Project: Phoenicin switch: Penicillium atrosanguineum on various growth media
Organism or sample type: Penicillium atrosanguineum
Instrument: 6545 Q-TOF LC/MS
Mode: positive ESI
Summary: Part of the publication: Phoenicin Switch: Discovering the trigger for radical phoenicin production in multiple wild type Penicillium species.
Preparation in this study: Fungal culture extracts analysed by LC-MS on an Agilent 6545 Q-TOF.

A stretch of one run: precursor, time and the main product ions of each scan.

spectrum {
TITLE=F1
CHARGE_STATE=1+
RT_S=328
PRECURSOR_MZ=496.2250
ProductMz;Relative [%]
150.0906;40.50
159.1167;25.42
177.0896;7.81
196.0963;72.46
199.1116;30.88
200.1136;9.73
201.1228;7.95
211.1493;7.62
217.1189;7.33
222.0786;6.43
227.1059;63.48
228.1076;7.90
229.1132;8.86
237.1255;17.22
245.1163;44.92
246.1200;26.34
250.1065;9.39
255.1383;33.01
265.1196;24.39
278.1010;6.43
283.1314;73.29
301.1432;24.82
312.1577;8.66
414.2048;6.60
432.2163;12.30
460.2103;73.05
478.2209;100.00
496.2292;54.44
}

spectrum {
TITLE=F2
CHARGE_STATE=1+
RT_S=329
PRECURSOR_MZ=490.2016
ProductMz;Relative [%]
213.1019;38.84
228.0756;3.85
440.1719;100.00
472.1973;11.76
490.2081;6.29
}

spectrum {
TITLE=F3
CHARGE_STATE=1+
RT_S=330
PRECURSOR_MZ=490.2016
ProductMz;Relative [%]
213.1025;43.77
228.0766;3.73
440.1722;100.00
472.1979;13.83
490.2083;7.29
}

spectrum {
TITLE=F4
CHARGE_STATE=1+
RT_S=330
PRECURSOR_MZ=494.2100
ProductMz;Relative [%]
93.0700;3.36
159.1183;5.22
171.1163;7.44
185.0978;5.86
199.1105;33.57
201.1268;17.70
203.1044;3.31
217.1221;3.57
227.1064;58.74
232.0960;9.77
245.1171;100.00
246.1194;3.22
250.1075;55.08
354.1327;7.71
414.1643;6.23
450.2249;3.31
458.1970;10.02
459.1617;4.38
476.2059;31.15
494.2171;39.14
}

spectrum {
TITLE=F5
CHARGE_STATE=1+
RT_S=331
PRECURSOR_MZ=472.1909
ProductMz;Relative [%]
213.1020;52.93
228.0761;4.42
440.1706;100.00
441.1763;3.18
472.1973;14.94
}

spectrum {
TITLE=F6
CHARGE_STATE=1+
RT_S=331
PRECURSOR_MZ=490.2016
ProductMz;Relative [%]
213.1026;40.43
228.0762;3.29
440.1721;100.00
472.1982;14.22
490.2085;6.62
}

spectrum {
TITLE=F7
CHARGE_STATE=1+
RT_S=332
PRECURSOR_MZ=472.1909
ProductMz;Relative [%]
213.1017;48.49
228.0758;3.68
440.1713;100.00
441.1775;4.72
472.1940;14.75
}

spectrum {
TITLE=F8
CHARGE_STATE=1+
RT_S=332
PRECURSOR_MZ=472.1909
ProductMz;Relative [%]
185.1086;8.64
213.1021;100.00
228.0751;13.76
440.1679;10.50
}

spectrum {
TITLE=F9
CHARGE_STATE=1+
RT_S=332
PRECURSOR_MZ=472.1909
ProductMz;Relative [%]
144.0806;5.97
185.1074;100.00
213.1021;34.99
228.0766;10.42
}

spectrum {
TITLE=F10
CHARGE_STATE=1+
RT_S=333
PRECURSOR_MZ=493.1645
ProductMz;Relative [%]
173.0716;4.73
189.0682;4.89
191.0809;13.67
197.1067;19.02
199.1130;6.77
213.0630;4.78
215.0818;6.86
225.1040;14.18
227.1073;12.75
245.1165;23.01
250.1075;9.97
270.0999;7.25
285.0880;7.86
287.1030;4.75
408.1588;3.84
413.1619;63.35
415.1403;5.23
425.1241;5.40
431.1390;4.06
439.1369;4.34
443.1344;9.74
443.1818;8.77
457.1503;21.07
458.1573;29.43
458.1979;4.85
461.1441;4.73
475.1606;100.00
476.2076;6.69
}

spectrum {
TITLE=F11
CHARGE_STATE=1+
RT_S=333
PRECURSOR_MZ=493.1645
ProductMz;Relative [%]
120.0441;14.38
137.0594;7.17
173.0710;22.42
191.0814;37.60
197.1083;54.74
199.1112;21.04
213.1024;28.88
214.1047;10.71
215.0819;11.19
225.1031;9.00
227.1059;14.56
241.0957;8.20
257.0929;8.04
270.0983;9.97
285.0879;10.88
303.0976;21.55
340.1083;8.33
358.1168;8.70
371.1107;6.77
399.1054;8.47
415.1395;7.10
425.1238;21.17
431.1355;13.54
443.1338;22.46
457.1501;13.11
461.1444;6.82
475.1611;100.00
493.1712;39.23
}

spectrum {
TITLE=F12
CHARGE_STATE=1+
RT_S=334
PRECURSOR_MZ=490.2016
ProductMz;Relative [%]
213.1026;38.70
228.0765;4.41
440.1719;100.00
472.1972;11.30
490.2077;5.73
}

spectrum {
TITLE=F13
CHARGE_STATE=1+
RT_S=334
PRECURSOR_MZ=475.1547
ProductMz;Relative [%]
186.2223;5.33
189.0650;7.49
197.1059;7.76
199.0495;5.06
213.1023;38.48
214.1048;16.42
215.0803;13.10
229.0616;24.83
229.0969;90.87
241.0592;17.61
244.1053;11.51
253.0624;6.67
257.0913;34.42
259.1069;24.74
272.0840;5.00
275.1022;7.26
287.1024;100.00
340.1084;5.76
374.1121;4.71
383.1524;11.26
385.1646;18.90
413.1576;31.71
427.1364;6.38
440.1485;8.76
445.1474;21.39
457.1512;4.95
457.1998;9.52
475.1591;33.64
}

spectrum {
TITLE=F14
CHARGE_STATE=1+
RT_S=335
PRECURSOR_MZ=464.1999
ProductMz;Relative [%]
137.0590;5.42
147.0807;3.30
171.1166;3.39
185.0947;3.51
199.1118;40.80
201.1270;10.83
217.1222;3.03
220.0962;20.76
227.1064;62.65
245.1168;100.00
428.1855;3.08
446.1949;14.37
464.2058;9.94
}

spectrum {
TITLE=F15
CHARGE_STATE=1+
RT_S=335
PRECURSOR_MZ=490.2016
ProductMz;Relative [%]
213.1019;42.21
440.1716;100.00
472.1970;12.38
490.2083;6.17
}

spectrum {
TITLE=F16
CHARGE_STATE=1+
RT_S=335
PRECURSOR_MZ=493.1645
ProductMz;Relative [%]
120.0440;17.19
169.0739;14.58
173.0710;24.90
191.0810;81.15
197.1062;31.96
199.1122;11.43
213.1014;12.50
215.0813;25.46
250.1073;15.88
253.0601;10.60
257.0918;12.44
267.0736;12.26
275.1020;21.85
285.0855;27.49
285.1228;53.03
303.0957;41.67
371.1110;12.35
399.1060;27.81
415.1414;12.71
425.1229;39.72
431.1375;28.88
443.1329;46.22
457.1496;18.52
457.1869;16.85
461.1477;10.73
475.1600;100.00
476.1618;11.52
493.1710;55.13
}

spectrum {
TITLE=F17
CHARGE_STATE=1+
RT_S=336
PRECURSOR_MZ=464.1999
ProductMz;Relative [%]
137.0595;6.15
159.1171;3.22
171.1162;3.50
185.0970;3.07
199.1121;40.55
201.1272;11.00
220.0971;20.96
227.1067;74.22
245.1174;100.00
446.1964;14.21
}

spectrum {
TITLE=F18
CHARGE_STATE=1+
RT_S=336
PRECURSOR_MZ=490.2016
ProductMz;Relative [%]
213.1024;35.79
440.1720;100.00
472.1973;10.16
}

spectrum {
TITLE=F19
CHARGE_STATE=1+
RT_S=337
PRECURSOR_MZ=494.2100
ProductMz;Relative [%]
93.0698;7.46
137.0589;5.03
159.0797;4.45
159.1180;8.97
173.1341;12.15
183.1151;4.82
191.0827;5.32
199.1116;40.01
201.1271;29.30
203.1025;4.87
210.1018;5.80
217.1223;15.83
227.1070;54.69
232.0965;8.76
245.1170;96.09
246.1203;5.55
250.1078;100.00
330.1335;5.33
354.1362;7.26
414.1585;4.82
432.2197;8.74
458.1950;11.75
459.1661;6.45
476.1620;6.67
476.2063;42.68
477.1802;9.16
477.2106;8.09
494.2169;81.10
}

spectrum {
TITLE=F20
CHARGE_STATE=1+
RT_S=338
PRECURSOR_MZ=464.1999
ProductMz;Relative [%]
93.0706;3.52
137.0596;5.00
159.1179;6.22
171.1160;3.10
199.1112;44.19
201.1268;7.26
217.1223;4.54
220.0970;25.66
227.1061;70.85
245.1173;100.00
428.1859;3.45
446.1950;20.20
464.2052;11.27
}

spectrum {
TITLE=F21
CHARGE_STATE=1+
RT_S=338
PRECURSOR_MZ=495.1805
ProductMz;Relative [%]
173.0708;4.48
186.0783;25.35
189.0646;5.59
191.0812;100.00
199.0846;5.03
227.1072;3.00
241.0972;35.81
245.1155;4.10
255.0753;7.36
269.0925;8.24
270.0990;12.23
271.1077;6.23
273.0869;8.51
287.1028;12.02
381.1354;3.39
383.1108;3.57
409.1295;25.39
427.1398;44.62
434.2310;3.11
441.1542;17.07
459.1662;70.52
460.1739;84.62
477.1761;30.03
}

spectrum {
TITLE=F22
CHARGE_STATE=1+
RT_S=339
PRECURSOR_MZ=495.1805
ProductMz;Relative [%]
120.0436;3.59
173.0706;14.81
186.0789;46.14
189.0658;7.47
191.0815;75.39
199.0869;20.43
227.1078;4.31
238.0731;3.31
241.0612;3.15
241.0968;100.00
242.0998;3.96
243.1133;6.32
255.0763;3.83
262.0932;3.30
269.0939;4.94
270.0998;49.15
271.1070;13.02
287.1024;18.40
381.1354;10.71
383.1129;8.76
409.1294;62.30
413.1598;3.79
427.1390;12.02
460.1731;10.54
477.1765;9.41
}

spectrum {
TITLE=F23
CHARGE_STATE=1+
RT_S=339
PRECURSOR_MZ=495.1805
ProductMz;Relative [%]
186.0783;16.02
191.0812;92.29
241.0969;28.39
255.0762;4.22
269.0905;11.44
270.0991;10.30
271.1073;5.98
273.0869;7.09
287.1023;9.08
383.1146;3.04
409.1291;17.48
427.1397;36.16
441.1556;12.88
459.1661;61.13
460.1741;74.85
477.1761;20.39
495.1871;100.00
}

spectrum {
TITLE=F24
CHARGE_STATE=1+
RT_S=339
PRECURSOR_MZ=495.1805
ProductMz;Relative [%]
120.0443;4.57
173.0706;10.09
186.0787;46.36
189.0656;5.09
191.0815;73.54
199.0867;17.97
209.0709;4.03
241.0594;3.26
241.0972;100.00
243.1127;3.54
255.0757;5.57
269.0916;3.16
270.0999;44.85
271.1069;7.27
273.0869;3.49
287.1026;14.71
381.1344;6.97
383.1128;9.54
409.1291;52.64
427.1388;12.72
459.1658;3.06
460.1740;7.10
477.1760;11.46
}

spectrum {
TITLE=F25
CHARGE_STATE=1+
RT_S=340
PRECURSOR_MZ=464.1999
ProductMz;Relative [%]
107.0485;3.16
137.0594;9.27
159.1181;3.48
171.1165;4.42
183.1158;4.49
185.0941;5.37
199.1115;60.35
201.1279;10.66
210.1019;4.68
213.0936;6.29
220.0971;25.39
227.1060;73.93
231.1010;5.80
245.1164;100.00
428.1866;5.31
446.1940;25.05
464.2057;9.97
}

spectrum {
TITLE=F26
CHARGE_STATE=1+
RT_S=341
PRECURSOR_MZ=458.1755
ProductMz;Relative [%]
213.1029;100.00
227.1151;4.94
228.0766;12.30
440.1706;48.71
}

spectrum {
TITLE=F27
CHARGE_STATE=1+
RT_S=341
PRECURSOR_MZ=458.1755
ProductMz;Relative [%]
144.0799;8.18
168.0797;13.96
170.0839;6.69
171.0524;3.47
182.0849;3.48
183.0914;5.53
185.1074;100.00
201.0634;3.18
213.1012;19.82
228.0748;8.56
}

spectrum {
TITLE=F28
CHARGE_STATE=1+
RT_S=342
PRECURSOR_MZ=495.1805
ProductMz;Relative [%]
186.0783;18.25
189.0651;2.66
191.0815;74.76
199.0868;3.52
241.0965;32.01
245.1163;3.18
255.0760;4.23
269.0929;9.88
270.0993;9.80
271.1074;7.34
273.0866;6.08
275.1021;2.27
287.1022;7.53
383.1129;4.39
409.1280;17.18
413.1612;2.59
427.1396;37.52
441.1555;11.44
459.1658;59.28
460.1740;73.54
461.1760;2.68
477.1759;20.30
495.1876;100.00
}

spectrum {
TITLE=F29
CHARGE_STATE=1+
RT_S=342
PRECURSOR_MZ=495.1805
ProductMz;Relative [%]
120.0447;4.76
158.0601;3.46
173.0706;10.88
186.0786;49.76
189.0657;7.57
191.0812;72.27
199.0863;17.49
199.1119;4.10
209.0709;3.06
227.1065;4.62
241.0971;100.00
243.1128;3.82
255.0757;6.00
269.0924;3.41
270.0995;52.00
271.1071;7.34
275.1026;4.26
287.1026;15.66
353.1388;3.87
381.1333;9.77
383.1133;10.25
409.1299;57.32
427.1402;11.20
460.1729;5.40
477.1762;10.91
}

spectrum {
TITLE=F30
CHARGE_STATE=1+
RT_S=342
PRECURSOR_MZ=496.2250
ProductMz;Relative [%]
150.0913;32.93
159.1168;42.78
191.0810;67.45
192.0848;55.14
196.0965;59.26
199.1129;17.90
201.1273;17.16
211.1476;13.54
227.1066;44.00
241.0963;21.29
242.0997;28.61
245.1158;19.33
265.1222;14.63
271.1040;13.26
283.1333;46.29
301.1439;17.49
358.1645;18.08
410.1295;42.37
428.1429;53.23
432.2146;18.48
434.2334;65.96
442.1573;15.05
460.1703;69.22
460.2103;65.34
461.1768;100.00
478.1793;33.19
478.2219;75.36
496.2300;45.87
}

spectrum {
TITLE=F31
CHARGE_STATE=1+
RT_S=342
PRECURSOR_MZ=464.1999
ProductMz;Relative [%]
93.0695;7.98
137.0591;5.78
171.1162;3.34
183.0924;5.45
184.0946;9.39
185.0962;4.22
191.0810;8.07
192.0851;11.15
199.0836;3.07
199.1119;41.75
201.1273;11.15
210.1056;3.31
217.1234;8.84
220.0968;25.90
227.1067;68.31
231.1011;5.80
245.1171;100.00
384.1502;3.55
402.1644;7.09
428.1877;4.14
446.1955;18.79
447.1626;5.35
}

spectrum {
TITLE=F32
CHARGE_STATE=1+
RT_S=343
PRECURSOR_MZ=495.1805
ProductMz;Relative [%]
186.0780;20.59
191.0810;91.06
196.0958;2.97
199.0863;2.80
227.1046;3.09
241.0966;38.53
245.1188;2.91
246.1192;3.32
255.0759;4.04
269.0909;11.38
270.0987;9.82
271.1060;5.45
273.0876;4.79
287.1024;7.74
383.1125;4.79
409.1287;18.42
427.1387;37.18
441.1552;13.29
459.1659;60.21
460.1731;71.09
477.1755;22.40
495.1865;100.00
}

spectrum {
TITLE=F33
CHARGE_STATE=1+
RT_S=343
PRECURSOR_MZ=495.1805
ProductMz;Relative [%]
120.0435;6.32
158.0605;3.49
173.0701;11.37
186.0780;46.04
189.0656;8.15
191.0808;78.91
199.0854;16.74
209.0712;5.32
227.1061;5.89
241.0588;3.47
241.0968;100.00
242.0988;4.22
243.1120;4.47
255.0766;5.36
269.0916;3.49
270.0990;45.92
271.1084;5.40
275.1010;3.39
287.1030;21.31
353.1404;3.10
381.1327;9.77
383.1110;11.87
409.1287;51.86
410.1320;3.46
427.1384;17.53
441.1554;3.69
460.1720;7.34
477.1739;9.70
}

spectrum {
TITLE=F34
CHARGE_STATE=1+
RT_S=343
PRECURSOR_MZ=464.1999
ProductMz;Relative [%]
125.0596;3.63
137.0599;9.14
157.1009;3.34
173.1332;3.07
183.0914;4.06
184.0943;4.13
185.0958;5.43
191.0820;8.13
192.0842;6.34
199.1116;47.27
201.1267;8.08
211.0849;4.60
217.1220;4.35
220.0968;22.56
227.1057;77.69
231.1009;7.84
245.1166;100.00
324.1249;3.20
400.1891;3.06
402.1636;6.43
428.1816;4.64
446.1936;25.37
447.1601;7.27
464.2049;15.00
}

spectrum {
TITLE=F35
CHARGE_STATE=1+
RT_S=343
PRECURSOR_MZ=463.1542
ProductMz;Relative [%]
147.0546;11.50
173.0700;6.16
183.0913;68.65
186.0787;20.24
191.0810;100.00
197.0697;7.71
199.0866;11.49
199.1129;7.89
211.0862;29.17
220.0965;5.73
227.0801;6.10
227.1059;19.01
245.1155;13.98
248.0838;4.77
255.1129;8.64
256.0837;12.70
257.0920;4.51
273.0853;8.37
330.1251;15.93
355.1542;6.12
357.1350;10.67
383.1482;11.67
401.1589;43.85
433.1649;5.89
445.1514;13.27
446.1568;53.96
446.1947;6.34
463.1597;87.30
}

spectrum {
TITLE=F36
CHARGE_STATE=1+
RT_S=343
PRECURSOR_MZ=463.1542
ProductMz;Relative [%]
147.0541;3.33
173.0711;10.24
183.0913;100.00
186.0776;21.31
191.0811;34.91
197.0697;7.28
199.0862;13.38
199.1124;12.68
211.0849;4.90
213.1033;3.33
220.0966;4.38
227.0795;9.08
227.1080;6.71
245.1151;5.15
256.0835;8.39
257.0919;4.07
273.0858;6.25
381.1220;3.57
463.1590;3.19
}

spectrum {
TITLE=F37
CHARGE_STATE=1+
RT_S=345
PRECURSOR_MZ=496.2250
ProductMz;Relative [%]
136.0753;22.64
150.0884;43.42
159.1182;31.71
160.1179;22.01
186.0772;19.62
187.0801;24.30
191.0803;51.89
192.0852;67.58
196.0977;66.32
211.1503;21.00
227.1057;60.94
237.1290;40.10
242.0993;48.88
255.0721;24.36
283.1299;64.62
301.1425;32.06
309.1008;21.96
410.1302;44.10
428.1430;26.33
434.2285;46.57
442.1595;33.90
450.2259;30.22
460.1693;100.00
460.2108;48.13
461.1757;95.12
478.1779;35.41
478.2216;77.78
496.2255;51.84
}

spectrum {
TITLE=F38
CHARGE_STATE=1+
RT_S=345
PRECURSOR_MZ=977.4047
ProductMz;Relative [%]
256.0944;32.47
456.2139;43.29
500.2044;100.00
501.2048;4.54
}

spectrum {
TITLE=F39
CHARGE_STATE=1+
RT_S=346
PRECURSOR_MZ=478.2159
ProductMz;Relative [%]
93.0695;3.32
137.0598;4.52
199.1121;36.77
201.1274;11.69
210.1037;4.28
216.1019;4.35
227.1071;66.80
234.1130;38.01
245.1177;100.00
442.2012;8.16
460.2125;22.38
}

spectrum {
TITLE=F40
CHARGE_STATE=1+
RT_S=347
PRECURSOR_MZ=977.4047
ProductMz;Relative [%]
256.0948;31.45
456.2148;42.53
500.2057;100.00
501.2086;4.25
}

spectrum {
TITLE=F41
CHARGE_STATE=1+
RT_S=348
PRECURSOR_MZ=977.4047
ProductMz;Relative [%]
256.0943;33.40
456.2146;45.24
500.2044;100.00
501.2057;3.83
}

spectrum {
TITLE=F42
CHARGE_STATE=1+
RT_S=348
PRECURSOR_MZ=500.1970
ProductMz;Relative [%]
256.0940;100.00
456.2134;44.87
500.2043;46.73
}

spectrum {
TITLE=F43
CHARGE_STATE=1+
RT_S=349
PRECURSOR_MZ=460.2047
ProductMz;Relative [%]
183.1152;3.56
185.0946;6.37
186.2197;2.56
199.1092;9.27
210.1038;9.93
213.1046;7.07
216.1008;4.07
227.1065;39.70
232.0918;4.88
234.1129;27.49
314.1344;1.33
337.2018;1.51
414.2075;1.47
418.2054;3.35
442.2021;12.16
443.2082;2.69
460.2107;100.00
}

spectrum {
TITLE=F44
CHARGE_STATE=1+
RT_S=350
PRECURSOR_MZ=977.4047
ProductMz;Relative [%]
256.0947;37.38
456.2152;50.05
500.2054;100.00
501.2074;4.86
}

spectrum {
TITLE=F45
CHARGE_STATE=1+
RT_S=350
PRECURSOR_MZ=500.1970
ProductMz;Relative [%]
115.1062;3.55
256.0944;100.00
456.2138;57.18
457.2168;3.63
500.2037;49.05
}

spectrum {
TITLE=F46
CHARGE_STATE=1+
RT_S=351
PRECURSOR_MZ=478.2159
ProductMz;Relative [%]
93.0696;3.01
137.0597;4.54
159.1171;3.52
171.1166;3.18
185.0961;3.34
199.1122;40.38
201.1276;11.41
210.1037;5.26
216.1018;4.34
217.1223;3.52
227.1072;65.14
234.1128;45.85
245.1178;100.00
442.2020;8.47
460.2122;24.99
478.2231;34.96
}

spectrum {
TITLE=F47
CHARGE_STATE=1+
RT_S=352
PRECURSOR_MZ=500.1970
ProductMz;Relative [%]
128.0653;3.72
143.0857;3.70
148.0393;4.99
149.0447;10.50
150.0481;5.03
155.0863;3.51
159.0795;12.38
159.1155;3.39
165.0669;4.64
171.1158;9.41
201.1270;4.08
224.1247;3.33
245.0936;3.59
256.0940;100.00
257.1021;3.28
349.1619;3.64
}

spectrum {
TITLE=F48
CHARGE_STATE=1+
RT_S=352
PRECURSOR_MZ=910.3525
ProductMz;Relative [%]
199.1121;9.76
201.1273;5.45
227.1060;19.34
234.1126;30.59
245.1166;47.90
371.1497;19.31
403.1515;3.20
433.1512;30.30
442.2018;8.56
460.2117;25.66
478.2224;100.00
479.2251;5.41
}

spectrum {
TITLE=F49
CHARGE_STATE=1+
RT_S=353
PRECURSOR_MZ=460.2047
ProductMz;Relative [%]
126.0515;3.58
128.0731;15.36
137.0569;4.89
161.0027;4.29
185.0979;12.34
186.1014;3.02
199.0879;4.82
199.1107;49.83
210.1027;32.86
213.1021;22.81
216.1051;4.83
227.1051;100.00
229.0568;9.17
234.1124;44.95
239.1078;6.53
243.1119;14.53
265.1272;9.45
398.1657;5.61
414.2077;5.97
432.2195;9.12
442.1512;4.69
442.1733;7.34
442.2058;12.08
460.2111;40.01
}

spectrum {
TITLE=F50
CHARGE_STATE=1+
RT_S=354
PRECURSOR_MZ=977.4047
ProductMz;Relative [%]
256.0947;29.66
456.2149;48.46
500.2047;100.00
501.2064;4.87
}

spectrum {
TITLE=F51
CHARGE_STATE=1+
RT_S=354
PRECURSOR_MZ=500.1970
ProductMz;Relative [%]
256.0948;100.00
257.0980;3.33
456.2146;52.10
}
